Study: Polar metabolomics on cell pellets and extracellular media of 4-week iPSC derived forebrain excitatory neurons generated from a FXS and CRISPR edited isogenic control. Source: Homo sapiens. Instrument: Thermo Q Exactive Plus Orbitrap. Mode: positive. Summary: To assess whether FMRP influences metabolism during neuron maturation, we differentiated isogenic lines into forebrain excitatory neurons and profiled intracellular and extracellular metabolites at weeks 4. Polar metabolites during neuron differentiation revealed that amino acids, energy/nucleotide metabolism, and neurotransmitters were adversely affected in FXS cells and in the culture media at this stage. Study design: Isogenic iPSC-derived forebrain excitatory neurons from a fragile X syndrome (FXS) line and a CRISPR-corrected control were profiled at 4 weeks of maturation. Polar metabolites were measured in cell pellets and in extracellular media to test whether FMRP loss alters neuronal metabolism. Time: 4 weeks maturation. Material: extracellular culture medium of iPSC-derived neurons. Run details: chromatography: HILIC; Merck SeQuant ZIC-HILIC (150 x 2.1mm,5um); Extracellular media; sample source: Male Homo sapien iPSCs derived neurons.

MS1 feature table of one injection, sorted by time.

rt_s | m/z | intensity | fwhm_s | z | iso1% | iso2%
532 | 240.033 | 9.5e4 | 20 | - | - | -
532 | 137.984 | 7.2e4 | 25 | - | - | -
532 | 128.090 | 4.9e4 | 32 | - | - | -
532 | 204.088 | 4.2e4 | 14 | - | - | -
533 | 150.066 | 7.8e4 | 59 | - | - | -
533 | 165.113 | 5.9e4 | 58 | - | - | -
533 | 177.113 | 5.8e4 | 17 | - | - | -
533 | 152.107 | 5.4e4 | 29 | - | - | -
533 | 189.113 | 5.1e4 | 22 | - | - | -
533 | 258.031 | 5.0e4 | 13 | - | - | -
533 | 237.164 | 4.7e4 | 25 | - | - | -
533 | 180.138 | 4.5e4 | 10 | - | - | -
533 | 279.101 | 3.7e4 | 14 | - | - | -
535 | 164.029 | 8.9e4 | 26 | - | - | -
535 | 161.092 | 5.9e4 | 43 | - | - | -
535 | 202.922 | 5.6e4 | 14 | - | - | -
535 | 113.091 | 4.4e4 | 22 | - | - | -
536 | 87.092 | 8.2e5 | 17 | - | - | -
536 | 362.043 | 1.3e5 | 13 | - | - | -
536 | 356.035 | 7.4e4 | 10 | - | - | -
536 | 154.990 | 5.6e4 | 25 | - | - | -
536 | 176.093 | 5.3e4 | 12 | - | - | -
536 | 172.112 | 4.8e4 | 30 | - | - | -
536 | 117.139 | 4.7e4 | 27 | - | - | -
536 | 209.154 | 4.6e4 | 13 | - | - | -
536 | 150.078 | 4.2e4 | 19 | - | - | -
537 | 340.061 | 4.7e5 | 12 | - | - | -
537 | 260.077 | 2.9e5 | 10 | - | - | -
537 | 186.944 | 1.1e5 | 22 | - | - | -
537 | 120.973 | 9.7e4 | 23 | - | - | -
537 | 228.171 | 6.4e4 | 139 | - | - | -
537 | 168.946 | 5.7e4 | 19 | - | - | -
539 | 318.080 | 6.9e5 | 12 | 1 | 11 | 9
539 | 251.989 | 6.9e4 | 23 | - | - | -
539 | 116.082 | 4.3e4 | 17 | - | - | -
540 | 125.082 | 5.9e5 | 104 | - | - | -
540 | 276.119 | 4.1e5 | 10 | - | - | -
540 | 212.043 | 2.0e5 | 10 | - | - | -
540 | 216.015 | 8.7e4 | 19 | - | - | -
540 | 218.039 | 7.7e4 | 22 | - | - | -
